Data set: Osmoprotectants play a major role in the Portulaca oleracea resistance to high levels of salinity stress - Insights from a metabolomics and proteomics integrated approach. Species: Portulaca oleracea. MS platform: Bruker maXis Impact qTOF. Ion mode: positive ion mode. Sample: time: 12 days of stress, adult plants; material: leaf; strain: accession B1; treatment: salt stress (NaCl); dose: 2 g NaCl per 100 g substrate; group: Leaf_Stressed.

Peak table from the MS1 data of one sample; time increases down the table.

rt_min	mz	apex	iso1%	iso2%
0.09	197.1	1.5e3	-	-
0.09	884.5	2.1e3	-	-
0.09	237.1	2.0e3	-	-
0.09	378.9	1.6e3	-	-
0.09	930.8	1.5e3	-	-
0.10	930.2	2.6e3	-	-
0.10	227.2	1.7e3	-	-
0.10	446.9	1.6e3	-	-
0.10	884.8	1.3e3	-	-
0.10	861.5	2.7e3	-	-
0.10	952.8	2.5e3	-	-
0.10	669.4	1.4e3	-	-
0.11	975.5	2.7e3	57	-
0.11	288.9	2.6e3	-	-
0.11	998.1	2.6e3	-	-
0.11	907.5	2.0e3	-	-
0.11	861.8	1.7e3	-	-
0.11	352.9	1.3e3	-	-
0.11	197.0	2.2e3	-	-
0.11	424.9	2.1e3	-	-
0.12	332.9	1.4e3	-	-
0.16	103.1	2.2e3	-	-
0.18	236.0	1.6e3	-	-
0.19	177.0	1.7e3	-	-
0.20	175.0	1.2e3	-	-
0.21	119.1	1.6e3	-	-
0.23	186.0	1.6e3	-	-
0.29	236.0	1.5e3	-	-
0.31	220.0	1.7e3	-	-
0.34	149.0	2.1e3	-	-
0.37	186.0	1.6e3	-	-
0.37	103.1	2.0e3	-	-
0.41	160.0	1.6e3	-	-
0.42	105.0	1.2e3	-	-
0.43	218.0	1.8e3	-	-
0.45	119.1	1.7e3	-	-
0.47	238.0	1.3e3	-	-
0.49	119.1	1.6e3	-	-
0.53	160.0	1.3e3	-	-
0.54	119.1	1.2e3	-	-
0.57	220.0	1.5e3	-	-
0.58	103.1	1.7e3	-	-
0.59	225.1	1.2e3	-	-
0.62	236.0	1.5e3	-	-
0.70	236.0	1.2e3	-	-
0.71	160.0	2.6e3	-	-
0.71	177.0	2.5e3	-	-
0.71	218.0	2.3e3	-	-
0.74	92.5	1.6e3	-	-
0.74	175.1	2.6e3	-	-
0.74	204.0	2.2e3	-	-
0.75	373.0	2.1e3	-	-
0.75	84.0	1.8e3	-	-
0.76	265.0	2.5e3	-	-
0.76	449.9	2.3e3	-	-
0.76	157.1	1.6e3	-	-
0.76	645.9	1.4e3	-	-
0.76	305.1	2.9e3	-	-
0.76	304.1	2.6e3	-	-
0.76	556.9	2.2e3	-	-
0.76	707.4	2.0e3	-	-
0.76	487.0	2.0e3	-	-
0.76	706.4	1.9e3	-	-
0.76	469.0	1.8e3	-	-
0.76	656.9	1.6e3	-	-
0.76	432.9	1.6e3	-	-
0.76	377.0	1.3e3	-	-
0.76	355.0	1.3e3	-	-
0.76	125.0	1.2e3	-	-
0.77	470.9	2.8e3	-	-
0.77	90.5	2.7e3	-	-
0.77	556.4	2.7e3	-	-
0.77	296.9	2.7e3	-	-
0.77	101.0	2.6e3	-	-
0.77	284.0	2.5e3	-	-
0.77	316.0	2.4e3	-	-
0.77	383.9	2.4e3	-	-
0.77	507.4	2.3e3	-	-
0.77	498.9	2.0e3	-	-
0.77	518.9	1.9e3	-	-
0.77	649.4	1.9e3	-	-
0.77	648.9	1.8e3	-	-
0.77	471.0	1.8e3	-	-
0.77	347.0	1.7e3	-	-
0.77	94.0	1.7e3	-	-
0.77	161.1	1.7e3	-	-
0.77	628.9	1.7e3	-	-
0.77	225.0	1.7e3	-	-
0.77	297.9	1.7e3	-	-
0.77	764.4	1.5e3	-	-
0.77	271.9	1.3e3	-	-
0.77	431.9	2.9e3	-	-
0.77	82.0	2.8e3	-	-
0.77	582.4	2.5e3	-	-
0.77	469.9	2.5e3	-	-
0.77	649.9	2.4e3	68	-
0.77	612.9	2.3e3	63	-
0.77	706.9	2.3e3	-	-
0.77	554.4	2.3e3	-	-
0.77	543.9	2.2e3	-	-
